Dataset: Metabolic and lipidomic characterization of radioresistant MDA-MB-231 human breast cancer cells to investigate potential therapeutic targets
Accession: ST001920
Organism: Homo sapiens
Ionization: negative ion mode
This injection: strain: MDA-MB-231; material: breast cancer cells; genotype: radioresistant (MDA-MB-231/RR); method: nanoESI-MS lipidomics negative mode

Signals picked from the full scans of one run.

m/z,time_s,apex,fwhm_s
596.4,84,5.0e3,1
612.7,84,4.8e3,2
750.5,84,3.8e3,4
861.6,84,3.3e3,7
745.6,84,2.8e3,3
1028.6,84,2.5e3,2
595.2,85,5.1e3,5
597.4,85,4.0e3,14
771.7,85,2.8e3,2
789.4,85,6.7e3,10
863.6,85,4.7e3,10
578.3,85,4.0e3,1
832.2,85,3.5e3,12
597.1,85,3.4e3,8
535.8,85,6.7e3,5
818.4,85,4.9e3,5
777.7,85,3.3e3,2
634.1,85,3.1e3,11
588.0,85,5.4e3,17
580.7,85,3.8e3,15
593.5,85,3.7e3,3
581.0,85,3.4e3,6
1060.4,85,2.7e3,5
596.2,85,5.7e3,7
784.4,85,4.6e3,7
836.6,85,3.3e3,6
577.7,85,3.0e3,1
773.6,85,2.6e3,11
548.3,85,2.6e3,10
748.5,85,5.6e3,3
613.8,85,3.5e3,1
1039.4,85,3.1e3,15
577.1,85,3.0e3,9
631.7,85,2.6e3,2
567.2,85,6.6e3,4
886.8,85,3.5e3,1
551.8,85,2.8e3,3
604.7,85,2.7e3,3
720.6,85,2.6e3,6
760.8,86,6.4e3,6
